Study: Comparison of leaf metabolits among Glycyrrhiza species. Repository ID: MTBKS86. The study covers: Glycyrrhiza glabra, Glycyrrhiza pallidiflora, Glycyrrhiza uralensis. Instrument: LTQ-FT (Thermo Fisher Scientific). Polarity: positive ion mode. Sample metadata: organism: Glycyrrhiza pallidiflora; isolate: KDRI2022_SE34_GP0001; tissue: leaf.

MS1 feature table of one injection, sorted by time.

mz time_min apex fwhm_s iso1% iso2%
669.673 5.64 3.9e4 9 - -
526.758 5.64 3.7e4 12 - -
670.672 5.64 2.9e4 9 - -
753.636 5.64 2.9e4 7 46 -
837.597 5.64 2.5e4 6 58 -
714.650 5.64 2.4e4 10 - -
836.598 5.64 2.0e4 6 - -
878.561 5.64 2.0e4 10 - -
946.566 5.64 1.9e4 10 - -
796.600 5.64 1.9e4 9 - -
1030.527 5.64 1.8e4 9 - -
878.578 5.66 8.8e4 10 28 69
964.539 5.66 5.7e4 9 - -
1048.499 5.66 4.9e4 9 - -
1046.501 5.66 4.3e4 12 47 -
206.885 5.66 4.2e4 15 - -
962.540 5.66 4.2e4 10 47 -
290.850 5.66 4.0e4 13 - -
610.719 5.66 3.6e4 10 - -
694.681 5.66 3.3e4 10 - -
712.640 5.66 2.9e4 10 - -
668.674 5.66 2.9e4 9 - -
778.643 5.66 2.8e4 10 - -
442.796 5.66 2.8e4 12 - -
626.667 5.66 2.8e4 10 - -
630.689 5.66 2.8e4 10 - -
585.711 5.66 2.7e4 7 46 -
292.842 5.66 2.6e4 9 - -
921.558 5.66 2.6e4 9 82 -
794.602 5.66 2.6e4 10 - -
1132.461 5.66 2.5e4 7 - -
584.713 5.66 2.4e4 9 - -
878.527 5.66 2.4e4 7 - -
1130.462 5.66 2.2e4 7 - -
712.619 5.66 2.0e4 10 - -
796.573 5.66 2.0e4 7 - -
628.665 5.66 1.9e4 10 - -
206.886 5.69 9.7e4 16 - -
292.846 5.69 9.3e4 10 - -
290.841 5.69 7.8e4 13 - -
376.807 5.69 6.4e4 12 - -
542.712 5.69 4.2e4 10 - -
594.703 5.69 3.9e4 6 - -
710.621 5.69 3.7e4 10 - -
458.756 5.69 3.6e4 12 - -
546.728 5.69 3.6e4 10 - -
464.736 5.69 3.0e4 7 - -
794.574 5.69 3.0e4 10 - -
710.642 5.69 2.8e4 7 - -
458.765 5.69 2.7e4 12 - -
1054.462 5.69 2.5e4 7 - -
798.612 5.69 2.5e4 9 - -
544.710 5.69 2.4e4 10 - -
752.636 5.69 2.3e4 9 - -
374.799 5.71 6.2e4 13 - -
206.883 5.71 4.7e4 16 - -
290.845 5.71 4.4e4 15 - -
292.839 5.71 2.8e4 15 - -
460.754 5.71 2.2e4 10 - -
274.873 5.71 1.9e4 16 - -
534.701 5.74 9.3e4 6 - -
700.626 5.74 8.8e4 6 - -
704.622 5.74 3.9e4 6 - -
208.884 5.74 2.6e4 13 - -
450.739 5.76 5.6e4 6 - -
778.555 5.76 3.1e4 4 - -
351.115 5.94 1.8e4 9 - -
543.133 5.97 2.9e4 11 - -
666.246 6.01 3.7e4 9 - -
652.230 6.05 6.5e4 11 - -
491.180 6.09 4.3e4 9 16 -
518.208 6.09 4.3e4 9 - -
490.161 6.09 3.5e4 11 - -
492.193 6.09 2.4e4 14 - -
490.185 6.09 2.3e4 9 - -
504.156 6.09 1.9e4 11 - -
504.176 6.12 6.8e4 9 - -
506.172 6.12 4.6e4 11 - -
455.102 6.12 3.2e4 11 - -
439.129 6.12 2.8e4 9 - -
439.138 6.12 2.1e4 11 - -
365.106 6.12 2.0e4 16 - -
252.096 6.12 1.9e4 9 - -
252.092 6.12 1.9e4 9 - -
389.165 6.15 7.1e4 7 - -
378.035 6.15 6.2e4 22 - -
395.095 6.15 5.2e4 13 - -
374.165 6.15 4.5e4 7 - -
379.121 6.15 4.2e4 16 - -
434.187 6.15 4.2e4 11 - -
417.161 6.15 3.9e4 9 - -
408.139 6.20 3.3e4 9 - -
593.215 6.20 2.5e4 12 - -
324.115 6.24 5.0e4 12 - -
1189.437 6.24 2.8e4 9 - -
380.032 6.24 2.7e4 16 - -
811.419 6.24 2.4e4 14 - -
533.194 6.27 1.0e5 12 - -
462.182 6.27 6.5e4 9 - -
555.176 6.27 4.9e4 9 - -
543.133 6.31 8.9e4 9 - -
332.155 6.31 5.0e4 9 - -
1031.330 6.31 4.1e4 9 - -
522.186 6.31 2.5e4 15 - -
721.238 6.31 2.0e4 20 - -
519.161 6.35 9.0e4 9 - -
861.278 6.35 3.6e4 7 - -
366.108 6.35 2.6e4 7 - -
343.123 6.35 2.3e4 9 - -
723.196 6.39 5.5e4 14 32 -
381.070 6.39 3.3e4 18 - -
1065.313 6.39 2.7e4 10 29 -
704.213 6.39 2.4e4 10 - -
381.076 6.39 2.4e4 13 - -
365.110 6.39 2.2e4 22 - -
1391.454 6.39 2.0e4 10 - -
685.241 6.42 7.2e4 13 - -
702.234 6.42 6.7e4 14 20 -
1049.338 6.42 6.6e4 12 36 -
360.147 6.42 6.6e4 16 21 26
702.254 6.42 5.6e4 13 - -
1386.498 6.42 4.7e4 10 58 -
707.189 6.42 4.6e4 16 - -
325.106 6.42 4.5e4 9 - -
365.096 6.42 4.2e4 23 - -
707.210 6.42 4.1e4 18 - -
343.124 6.42 3.7e4 8 - -
1027.357 6.42 3.3e4 9 - -
684.256 6.42 2.9e4 6 - -
1044.354 6.42 2.8e4 10 - -
487.166 6.42 2.6e4 10 - -
1044.313 6.42 2.6e4 10 37 -
505.177 6.42 2.6e4 11 - -
523.187 6.42 2.2e4 9 - -
476.197 6.42 2.1e4 11 - -
1206.437 6.42 2.0e4 9 - -
522.193 6.42 1.9e4 15 - -
351.134 6.42 1.9e4 10 - -
1026.373 6.42 1.8e4 11 - -
246.061 6.46 4.8e4 14 - -
309.998 6.46 3.4e4 26 - -
308.001 6.46 3.0e4 21 - -
627.234 6.49 3.4e4 9 - -
379.134 6.49 3.4e4 5 - -
458.173 6.49 2.8e4 7 - -
458.182 6.49 2.5e4 5 - -
264.067 6.52 7.8e4 16 14 -
606.188 6.52 7.6e4 15 24 -
264.069 6.52 5.8e4 14 19 -
649.217 6.52 4.2e4 11 32 -
644.261 6.52 3.4e4 10 - -
948.305 6.52 3.1e4 9 27 -
264.074 6.52 2.9e4 16 - -
307.100 6.52 2.7e4 7 - -
285.118 6.52 2.6e4 7 - -
569.229 6.52 2.6e4 7 - -
965.332 6.55 4.6e4 10 27 -
679.227 6.55 4.0e4 10 - -
547.235 6.55 3.9e4 7 - -
644.144 6.55 3.2e4 14 - -
205.118 6.55 3.2e4 5 - -
970.288 6.55 2.9e4 8 44 -
657.245 6.55 2.7e4 8 - -
599.239 6.55 2.4e4 7 - -
302.027 6.55 1.8e4 8 - -
332.155 6.58 7.7e4 10 - -
337.111 6.58 7.4e4 7 - -
527.136 6.58 5.1e4 10 - -
578.193 6.58 4.5e4 8 - -
353.085 6.58 3.2e4 8 - -
891.235 6.58 2.7e4 13 - -
674.272 6.58 2.5e4 10 - -
307.100 6.58 2.3e4 8 - -
628.143 6.58 2.1e4 12 - -
332.148 6.58 2.0e4 8 - -
549.118 6.60 4.8e4 11 31 -
222.097 6.60 2.6e4 9 - -
445.191 6.60 2.1e4 7 - -
286.053 6.63 3.9e4 14 - -
330.139 6.63 3.6e4 14 - -
587.230 6.63 2.2e4 9 - -
445.193 6.66 7.3e4 6 - -
677.212 6.66 4.4e4 11 - -
672.256 6.66 3.9e4 7 23 -
598.159 6.66 3.4e4 7 - -
571.235 6.70 6.0e4 9 - -
335.095 6.70 2.5e4 9 - -
746.329 6.70 2.3e4 13 - -
346.171 6.73 4.1e4 8 - -
593.217 6.73 3.3e4 9 - -
439.106 6.73 2.1e4 10 - -
510.107 6.73 2.0e4 15 - -
263.017 6.76 5.5e4 15 - -
288.069 6.76 4.5e4 13 - -
351.126 6.76 3.4e4 15 - -
247.041 6.76 2.9e4 15 - -
377.042 6.76 2.3e4 13 - -
589.159 6.76 2.2e4 12 - -
242.085 6.76 2.0e4 15 - -
580.155 6.79 4.7e4 8 - -
